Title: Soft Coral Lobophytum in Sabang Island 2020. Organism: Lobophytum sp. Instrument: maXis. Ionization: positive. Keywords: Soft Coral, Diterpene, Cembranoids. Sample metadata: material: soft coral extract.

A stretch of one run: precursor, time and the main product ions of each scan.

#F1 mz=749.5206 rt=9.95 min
{"mzs": [184.0549,185.0234,185.0573,239.2215,309.2355,313.2630,314.2671,475.3210,493.2750,494.2776,497.3057,498.3093,499.3114,746.5656,747.5627,749.5201], "intensities": [4.5,0.5,0.6,0.9,0.6,1.8,0.7,0.6,7.5,2.4,15.5,4.4,1.0,1.4,0.8,100.0]}

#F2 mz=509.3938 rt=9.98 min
{"mzs": [95.0213,135.0934,189.1485,215.1127,228.2141,251.1860,256.2487,279.1382,283.2502,284.3280,289.1680,337.1365,356.3832,371.7819,507.2499,507.2987,507.4690,509.3937], "intensities": [0.6,1.1,0.7,0.7,0.8,1.0,1.7,0.6,4.0,0.7,0.8,0.7,1.2,0.7,1.3,1.8,0.7,100.0]}

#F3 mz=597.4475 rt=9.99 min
{"mzs": [308.2070,323.1882,339.1838,340.1866,341.1986,342.2026,343.2137,473.3874,553.4556,554.4611,555.4706,579.4409,580.4466,594.4532,594.5428,595.4339,595.5457,597.4482], "intensities": [1.5,2.1,5.4,1.8,23.1,4.2,5.0,3.3,5.7,2.2,1.2,5.7,2.5,7.0,3.0,42.0,1.2,100.0]}

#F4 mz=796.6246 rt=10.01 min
{"mzs": [104.0802,184.0546,185.0577], "intensities": [5.5,100.0,5.9]}

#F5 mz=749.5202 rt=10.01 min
{"mzs": [132.0797,147.0947,184.0544,185.0576,313.2634,321.3046,361.2650,383.3588,493.2728,497.3040,498.3062,581.4507,612.4991,689.4961,746.5587,747.5092,747.5727,749.5206], "intensities": [4.0,3.6,62.9,7.3,4.1,7.0,11.9,4.2,7.1,16.9,4.9,4.2,5.0,3.8,15.6,7.8,11.0,100.0]}

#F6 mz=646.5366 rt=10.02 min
{"mzs": [135.0938,264.2558,265.2590,280.2510,281.2545,500.4804,502.4938,503.4995,504.5039,518.4908,520.5058,521.5095,522.5132,535.3204,536.3226,583.4642,643.4854,644.4879], "intensities": [5.9,84.5,16.7,34.0,7.5,9.0,100.0,32.8,7.6,5.9,98.8,39.1,7.8,27.0,7.0,7.1,54.2,19.2]}

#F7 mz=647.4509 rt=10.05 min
{"mzs": [264.2551,265.2587,280.2516,281.2559,325.2038,502.4955,503.4990,520.5052,521.5081,522.5098,535.3236,536.3282,537.3359,581.4557,627.5154,644.4874,645.5063,647.4506], "intensities": [74.0,12.1,32.3,8.4,12.1,76.7,33.5,91.6,27.2,4.9,15.0,4.4,4.3,4.6,4.2,8.8,16.2,100.0]}

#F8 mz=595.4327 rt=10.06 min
{"mzs": [339.1826,341.2011,592.4045,592.4766,593.4115,595.4323], "intensities": [0.9,1.9,3.7,1.4,1.8,100.0]}

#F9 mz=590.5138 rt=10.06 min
{"mzs": [95.0578,107.0599,109.0745,119.0615,131.0622,133.0778,145.0795,147.0947,159.0954,173.1132,257.2115,274.2404,275.2287,280.2511,353.1628,554.4892,555.4958,587.5490], "intensities": [27.1,24.9,23.3,22.6,20.9,17.0,33.0,20.9,32.2,25.3,68.0,47.1,20.5,100.0,23.9,35.9,20.1,20.2]}

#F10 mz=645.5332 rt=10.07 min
{"mzs": [135.0945,262.2376,264.2558,265.2591,280.2516,325.2033,500.4796,502.4940,503.4998,504.5010,518.4904,520.5057,521.5095,522.5132,535.3244,581.4537,642.4790,643.4850], "intensities": [6.2,6.1,76.8,13.7,29.8,25.6,10.1,100.0,40.6,6.0,9.6,91.2,33.9,7.6,8.1,16.3,15.7,23.7]}

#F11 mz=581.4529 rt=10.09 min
{"mzs": [107.0591,119.0607,121.0762,133.0775,145.0785,147.0948,157.0801,159.0955,171.0969,173.1124,197.1142,211.1313,267.1974,284.2251,285.2101,325.2036,326.2070,581.4525], "intensities": [16.2,3.7,4.3,6.1,5.4,6.5,4.4,7.7,4.2,5.6,4.3,6.4,14.7,6.3,6.2,100.0,22.2,60.0]}

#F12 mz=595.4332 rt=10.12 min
{"mzs": [107.0608,109.0383,125.0722,159.0974,308.1982,309.2076,310.2135,339.1799,340.1837,341.1973,343.2151,353.1933,531.4395,592.4041,592.4777,592.6730,593.4170,595.4339], "intensities": [0.8,0.9,1.0,0.9,1.5,1.5,1.1,3.7,1.6,1.5,2.4,0.8,1.8,0.8,8.6,1.6,7.4,100.0]}

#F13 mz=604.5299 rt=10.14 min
{"mzs": [107.0595,119.0602,121.0771,145.0793,147.0944,157.0789,159.0963,161.1114,171.0973,173.1135,185.1146,211.1308,227.1645,267.1982,268.1997,285.2086,303.2196,601.4739], "intensities": [29.1,26.0,28.0,25.8,50.1,23.2,64.6,33.2,28.2,47.6,27.2,51.1,36.2,100.0,28.8,72.9,24.8,25.8]}

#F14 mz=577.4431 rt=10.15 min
{"mzs": [107.0594,119.0613,133.0790,145.0798,147.0946,159.0957,169.0808,171.0963,173.1116,267.1973,285.2080,295.1768,323.1887,325.2039,326.2064,535.3929,575.4045,577.4423], "intensities": [8.1,2.1,2.1,2.8,3.6,3.1,2.0,1.9,1.9,3.2,2.0,9.2,2.6,63.7,3.8,2.9,8.4,100.0]}

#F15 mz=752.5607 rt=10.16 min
{"mzs": [95.0582,119.0607,133.0775,203.1612,269.2136,294.3031,307.2885,325.2037,330.2693,361.2654,362.2696,392.2849,393.2875,581.4551,611.5400,612.5405,749.5137,752.5530], "intensities": [4.7,6.7,5.2,8.2,5.5,12.4,12.1,5.5,5.7,100.0,28.3,28.4,5.7,9.2,7.7,6.0,13.7,4.6]}

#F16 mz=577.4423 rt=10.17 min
{"mzs": [95.0578,107.0597,119.0609,121.0771,133.0781,147.0951,159.0952,161.1126,171.0986,173.1118,267.1975,285.2092,295.1751,323.1866,325.2038,326.2066,575.4074,577.4412], "intensities": [2.3,9.7,3.9,2.6,3.5,4.7,5.2,2.4,2.6,3.4,3.7,2.6,4.5,5.7,100.0,4.2,19.3,43.8]}

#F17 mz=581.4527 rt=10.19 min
{"mzs": [107.0596,119.0610,121.0772,133.0783,145.0789,147.0949,159.0959,173.1129,267.1983,284.2252,323.1879,325.2041,326.2076,327.2177,578.4377,579.4371,581.4515], "intensities": [6.8,2.0,2.2,2.9,2.3,2.7,2.9,2.6,5.0,2.5,2.4,42.3,10.6,5.3,2.0,100.0,50.5]}

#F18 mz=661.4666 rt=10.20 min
{"mzs": [179.0515,207.0487,225.0594,226.0624,243.0712,377.1868,437.2083,489.3146,490.3192,546.3726,549.3367,550.3415,601.4438,602.4485,603.4510,658.5025,659.5056,661.4656], "intensities": [2.5,3.6,21.1,3.1,2.0,3.9,2.6,6.2,2.1,2.7,11.1,3.5,12.7,5.3,1.4,13.9,7.8,100.0]}

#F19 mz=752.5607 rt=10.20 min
{"mzs": [119.0611,121.0770,133.0783,203.1623,269.2126,294.3049,307.2887,361.2658,362.2687,363.2749,392.2856,393.2871,581.4498,611.5396,612.5427,749.5504,750.5625,752.5624], "intensities": [6.4,6.2,4.7,15.2,6.3,8.4,12.7,100.0,28.3,5.1,28.8,8.1,8.6,11.0,4.9,17.5,11.3,5.6]}

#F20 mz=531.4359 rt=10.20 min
{"mzs": [93.0404,123.0952,149.1092,175.0927,250.2407,262.2406,273.1604,277.1651,280.2512,283.2490,363.1586,377.2970,391.3188,407.3019,528.4043,529.3091,529.4203,531.4362], "intensities": [0.7,0.7,0.9,0.6,1.0,9.8,0.7,0.8,1.8,0.8,0.7,0.9,0.6,1.0,2.1,0.8,19.1,100.0]}

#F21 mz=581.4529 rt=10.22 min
{"mzs": [107.0598,121.0781,133.0781,147.0939,159.0969,173.1124,211.1355,267.1997,275.1862,285.2108,323.1882,325.2030,326.2072,327.2198,328.2229,578.4399,579.4360,581.4527], "intensities": [4.3,2.1,2.7,2.3,3.8,2.1,1.6,2.3,2.1,1.7,6.4,42.9,11.6,13.3,3.3,3.1,73.9,100.0]}

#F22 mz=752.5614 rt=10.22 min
{"mzs": [107.0600,121.0768,133.0776,135.0939,203.1623,269.2129,294.3048,307.2875,308.2936,361.2656,362.2692,392.2851,393.2893,611.5405,612.5386,749.5565,750.5606,752.5717], "intensities": [4.6,5.4,4.3,4.8,8.0,7.5,9.9,15.0,5.0,100.0,26.8,30.1,6.8,5.4,5.7,44.9,37.2,5.4]}

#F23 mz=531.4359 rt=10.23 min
{"mzs": [94.0361,95.0595,107.0588,119.0612,121.0775,147.0959,250.2387,256.2504,262.2394,280.2514,389.2917,518.4903,529.4202,531.4368], "intensities": [2.6,1.3,1.9,1.4,1.6,1.3,3.5,3.7,64.3,13.6,1.4,1.3,45.0,100.0]}

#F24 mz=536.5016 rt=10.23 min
{"mzs": [94.0373,250.2381,256.2498,262.2397,263.2430,280.2518,281.2540,518.4919], "intensities": [2.8,7.8,2.9,100.0,20.9,18.0,4.7,2.8]}

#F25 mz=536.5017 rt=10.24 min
{"mzs": [94.0376,250.2386,256.2510,262.2393,263.2427,264.2494,280.2512,281.2555,518.4912], "intensities": [2.9,8.6,3.7,100.0,19.5,2.4,19.2,4.0,2.4]}

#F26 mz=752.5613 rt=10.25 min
{"mzs": [95.0572,119.0610,129.0302,133.0782,135.0930,203.1624,269.2132,294.3034,307.2875,320.1403,361.2659,362.2693,392.2858,393.2900,611.5396,749.5560,750.5604,752.5566], "intensities": [4.5,4.8,4.4,4.4,4.7,13.1,7.8,9.4,13.5,8.4,100.0,24.3,30.8,6.6,7.3,56.8,36.2,6.8]}

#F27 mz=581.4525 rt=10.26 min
{"mzs": [107.0594,121.0764,135.0918,149.1122,159.0977,267.1954,301.2026,322.1771,323.1888,324.1890,325.2045,326.2042,327.2184,328.2213,578.4254,579.4369,581.4526], "intensities": [2.4,3.1,2.3,2.2,3.0,2.0,3.9,2.5,21.0,5.1,22.8,6.3,9.5,2.3,13.8,100.0,89.5]}

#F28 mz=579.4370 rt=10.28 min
{"mzs": [107.0587,159.0965,301.2042,302.2068,321.1715,322.1760,323.1872,324.1922,325.2026,326.2062,327.2197,339.1824,577.4211,579.4357], "intensities": [2.9,2.1,9.1,2.3,13.6,4.8,21.2,5.5,14.3,2.1,4.7,3.2,100.0,66.1]}

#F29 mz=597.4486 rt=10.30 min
{"mzs": [131.0626,135.0954,145.0818,309.2081,325.2022,339.1842,339.2177,341.2003,342.2018,343.2130,427.3153,531.4403,579.4358,580.4451,581.4440,594.5413,595.4376,597.4482], "intensities": [9.2,4.8,6.8,15.9,8.6,28.6,5.2,28.6,7.8,10.9,6.8,5.4,38.6,15.9,5.4,8.5,62.4,100.0]}

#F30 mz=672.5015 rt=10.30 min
{"mzs": [121.0779,161.1125,177.0703,218.1344,284.1942,352.2515,353.2556,354.2618,355.2128,381.3466,416.2528,417.2563,418.2549,608.5009,609.5036,669.5195,670.5537,672.4995], "intensities": [2.8,3.0,2.8,4.9,2.9,38.4,13.3,2.7,2.8,3.4,59.1,17.1,3.4,21.9,13.0,5.0,6.4,100.0]}

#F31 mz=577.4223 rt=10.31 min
{"mzs": [133.0771,135.0938,145.0777,159.0983,196.0764,197.0815,269.2181,276.2174,301.2027,321.1713,322.1758,323.1888,325.2033,339.1854,574.4517,574.5266,575.4255,577.4226], "intensities": [7.3,5.4,5.6,7.7,31.5,9.6,5.1,5.6,8.1,25.1,5.7,18.7,21.4,6.1,6.9,8.4,22.9,100.0]}

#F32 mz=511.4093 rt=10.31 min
{"mzs": [95.0559,123.0542,235.1882,254.2328,255.2388,256.2473,257.2462,267.1123,282.2705,282.3034,283.2506,356.3768,492.4323,508.5818,509.2551,509.3932,509.5844,511.4098], "intensities": [1.4,1.4,2.5,4.5,1.6,6.2,2.7,1.4,4.9,1.6,8.3,1.8,1.8,14.8,3.5,7.3,6.1,100.0]}

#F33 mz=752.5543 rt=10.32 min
{"mzs": [119.0611,121.0761,133.0780,135.0943,157.0806,203.1625,269.2133,294.3061,307.2889,361.2660,362.2680,392.2854,393.2898,495.2901,496.2938,497.3039,498.3102,611.5417], "intensities": [7.6,6.3,5.0,5.9,4.9,13.8,6.2,12.7,10.6,100.0,25.2,26.6,5.7,22.3,6.8,46.1,11.8,7.7]}

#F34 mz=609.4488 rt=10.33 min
{"mzs": [159.0948,341.2006,351.1879,353.2007,354.2039,355.2156,357.2313,607.4643,609.4488], "intensities": [0.5,2.3,0.7,18.7,4.9,2.0,0.7,1.5,100.0]}

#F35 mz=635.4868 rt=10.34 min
{"mzs": [125.0731,145.0794,157.0780,159.0982,225.1498,253.1826,295.1764,299.1881,353.2214,354.2242,579.4413,580.4398,581.4542,593.4413,632.4826,632.5294,633.4863,635.4863], "intensities": [1.6,1.2,1.3,0.8,1.4,0.8,2.0,0.8,8.6,2.2,3.7,1.0,1.5,1.4,1.8,1.4,2.0,100.0]}

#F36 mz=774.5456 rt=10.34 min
{"mzs": [120.9413,145.9756,163.9885,184.0552,307.2888,463.2209,464.2210,611.5388,633.5234,634.5270,635.5239,731.5019,732.5041,733.5065,771.5935,771.6360,772.5754,774.5451], "intensities": [22.3,9.7,66.7,17.2,19.7,21.4,6.9,11.0,36.8,17.4,7.4,88.4,49.0,10.8,7.6,7.0,37.1,100.0]}

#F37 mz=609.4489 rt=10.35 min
{"mzs": [133.0783,353.2000,354.2032,355.2110,607.4601,609.4482], "intensities": [0.6,21.6,4.7,0.9,0.6,100.0]}

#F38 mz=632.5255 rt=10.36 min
{"mzs": [107.0584,133.0776,147.0923,157.0819,159.0965,161.1116,173.1125,225.1467,226.1501,243.1602,253.1813,299.1877,327.2190,353.2216,629.3672,629.4745,630.4756,632.5262], "intensities": [21.0,21.4,18.4,15.4,21.8,24.0,15.3,46.7,17.9,22.0,31.2,19.7,41.1,45.1,27.3,100.0,43.7,73.7]}

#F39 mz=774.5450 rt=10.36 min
{"mzs": [120.9407,163.9879,184.0534,307.2887,463.2174,464.2210,611.5407,612.5452,633.5221,634.5225,635.5298,731.4999,732.5034,733.5082,771.5699,771.6245,772.5760,774.5449], "intensities": [24.9,68.8,10.9,15.1,18.1,7.6,7.1,7.5,31.2,18.5,7.3,100.0,49.0,8.4,8.2,9.5,44.4,96.7]}

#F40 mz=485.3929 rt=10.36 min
{"mzs": [99.0546,109.0764,166.1019,223.0766,235.1943,237.0942,253.2017,483.2974,485.3938], "intensities": [6.1,5.2,5.4,5.1,9.1,6.3,5.1,7.5,100.0]}

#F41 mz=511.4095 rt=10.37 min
{"mzs": [95.0563,113.0722,140.0482,197.0629,254.2332,255.2430,256.2491,257.2517,271.2603,282.2656,283.2522,317.2109,356.3789,508.5788,509.2621,509.3946,509.5883,511.4092], "intensities": [1.8,2.4,1.6,1.8,9.9,1.9,11.4,2.0,1.7,6.2,8.0,1.9,7.3,14.0,2.2,6.1,6.5,100.0]}

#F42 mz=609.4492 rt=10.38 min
{"mzs": [133.0780,159.0956,341.1981,353.2001,354.2033,355.2072,549.4225,607.4360,609.4485], "intensities": [0.6,0.7,0.5,22.7,5.5,0.7,0.5,1.1,100.0]}

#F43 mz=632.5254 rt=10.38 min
{"mzs": [107.0586,133.0776,135.0924,147.0935,149.0733,157.0816,159.0953,197.1130,225.1488,253.1801,271.1929,327.2193,353.2125,373.2305,575.4139,629.4771,630.4736,630.5511], "intensities": [19.9,15.5,18.6,13.7,14.9,17.1,27.2,13.1,23.6,27.7,21.8,87.2,13.2,15.1,13.5,100.0,42.2,15.3]}

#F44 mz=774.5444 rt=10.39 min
{"mzs": [104.0801,120.9416,145.9748,163.9882,184.0562,307.2892,308.2914,463.2163,464.2257,611.5402,633.5208,634.5243,731.5009,732.5046,733.5062,771.6369,772.5769,774.5447], "intensities": [8.9,33.9,11.8,77.5,9.8,21.3,7.9,25.3,10.8,12.3,39.8,17.4,96.4,51.4,16.1,9.4,56.9,100.0]}

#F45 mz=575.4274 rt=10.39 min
{"mzs": [109.0781,131.0614,133.0777,276.2208,294.2291,317.2359,320.2453,321.1729,323.1889,351.1704,352.1750,463.2974,464.3049,572.4352,572.4750,572.5154,573.4466,575.4266], "intensities": [1.7,1.6,1.5,1.8,1.1,1.2,1.9,2.5,3.6,3.3,1.4,19.0,7.9,1.9,2.2,2.3,5.0,100.0]}

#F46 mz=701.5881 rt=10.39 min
{"mzs": [83.0560,95.0574,97.0731,147.0941,149.1094,159.0961,163.1268,201.1469,203.1639,215.1647,255.1982,311.2620,327.2181,339.1852,409.3767,410.3783,683.5226,699.5239], "intensities": [32.7,36.4,96.1,57.6,52.7,32.4,31.9,61.1,43.0,32.9,65.1,100.0,37.3,32.0,66.5,39.3,49.5,73.4]}

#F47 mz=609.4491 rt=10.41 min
{"mzs": [107.0583,133.0764,145.0786,159.0972,169.0814,171.0956,185.1141,211.1311,225.1470,243.1590,253.1815,341.2005,351.1831,353.2003,354.2046,355.2109,607.4366,609.4489], "intensities": [1.6,1.8,2.2,1.8,1.4,2.0,1.7,1.4,3.2,1.7,3.1,2.4,1.2,29.2,6.6,1.8,4.4,100.0]}

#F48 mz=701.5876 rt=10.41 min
{"mzs": [83.0565,95.0570,97.0733,111.0920,135.0925,147.0952,149.1111,161.1125,187.1307,201.1465,203.1615,255.1967,311.2637,339.1806,340.1868,409.3780,410.3841,699.5162], "intensities": [55.8,29.6,71.4,29.2,28.1,57.0,39.9,39.3,28.3,48.3,42.5,100.0,68.8,31.5,31.5,74.8,34.5,81.7]}

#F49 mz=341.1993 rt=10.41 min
{"mzs": [123.0581,145.0802,149.0732,161.0734,175.0944,179.0484,187.1261,339.1859,341.2017], "intensities": [6.9,9.1,5.5,10.0,10.1,5.4,7.7,24.0,100.0]}

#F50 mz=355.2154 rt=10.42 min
{"mzs": [121.0776,335.1697,353.1958,355.2151], "intensities": [3.5,3.2,4.0,100.0]}

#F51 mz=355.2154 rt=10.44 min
{"mzs": [107.0560,173.0767,316.2129,353.1401,355.2141], "intensities": [5.4,5.2,6.2,6.7,100.0]}

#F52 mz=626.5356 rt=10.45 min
{"mzs": [84.9995,109.0739,144.0804,297.1968,311.2137,323.1855,341.1985,367.2188,369.2308,563.4424,564.4455,565.4567,567.4713,623.0309,623.4650,624.0343,624.4692,626.5364], "intensities": [15.9,3.7,3.8,4.7,8.1,3.6,4.2,11.7,6.4,15.9,6.4,4.1,4.3,9.3,100.0,3.8,56.5,85.1]}

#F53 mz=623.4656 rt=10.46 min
{"mzs": [84.9996,297.1936,311.2169,339.1850,363.2802,364.2830,366.2348,367.2166,413.9710,455.9807,477.9872,540.0041,558.0166,563.4414,620.5303,621.4517,621.5352,623.4640], "intensities": [10.4,6.3,7.2,7.0,6.8,8.2,9.0,14.4,6.1,7.8,12.9,42.9,17.4,12.0,25.3,7.5,7.7,100.0]}

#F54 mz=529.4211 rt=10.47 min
{"mzs": [69.0390,133.0785,135.0963,147.0938,197.0613,253.2025,269.1761,275.1828,276.2516,294.2300,352.1570,363.1659,429.3278,430.3352,490.4631,513.4159,527.4167,529.4193], "intensities": [3.4,4.3,3.0,7.2,3.9,3.3,3.5,5.7,3.0,4.8,3.4,4.0,27.2,7.8,4.4,7.2,7.2,100.0]}

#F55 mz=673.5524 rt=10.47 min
{"mzs": [135.0937,147.0946,149.1113,159.0965,161.1118,163.1277,175.1293,215.1625,381.3437,382.3481,383.3618,417.3040,418.2702,418.3062,610.5094,670.5585,671.5320,673.5487], "intensities": [12.1,9.7,8.8,9.3,14.2,8.8,8.6,7.3,23.4,10.1,7.0,37.3,6.5,14.4,6.7,17.9,13.6,100.0]}

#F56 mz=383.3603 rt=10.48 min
{"mzs": [95.0574,97.0733,109.0748,119.0581,121.0767,133.0775,135.0945,137.1100,147.0938,148.0980,149.1103,161.1112,175.1280,187.1283,189.1465,201.1451,215.1616,383.3594], "intensities": [19.2,17.8,23.8,17.7,14.5,31.8,38.8,17.7,100.0,16.5,17.5,70.8,17.8,15.9,15.1,16.6,16.9,32.4]}

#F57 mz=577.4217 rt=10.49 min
{"mzs": [321.1728,325.2039,339.1813,575.4649,577.4212], "intensities": [1.0,0.8,0.6,1.0,100.0]}

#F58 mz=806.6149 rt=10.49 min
{"mzs": [104.0804,184.0548,738.5663,802.6202,803.6252,804.6323,806.6151], "intensities": [0.5,2.7,0.6,0.7,2.5,0.9,100.0]}

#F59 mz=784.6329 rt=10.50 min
{"mzs": [247.2267,259.2280,276.2559,277.2600,294.2682,328.3115,329.3141,366.3281,394.3614,424.3720,425.3753,586.5530,587.5599,588.5687,604.5653,605.5687,766.6219,767.6216], "intensities": [4.6,15.4,100.0,20.0,11.3,15.9,4.8,4.3,4.4,13.6,6.7,27.5,14.1,9.8,15.0,8.4,10.0,5.9]}

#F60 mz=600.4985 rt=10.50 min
{"mzs": [107.0595,121.0768,133.0776,147.0941,159.0953,163.0549,173.1122,177.0710,191.0884,201.1077,225.1473,253.1809,271.1924,281.1775,299.1891,597.4563,598.4811,600.4944], "intensities": [19.5,16.1,21.9,32.0,18.5,100.0,16.1,48.5,22.6,16.5,22.4,41.2,17.0,54.7,61.6,25.0,27.1,21.2]}
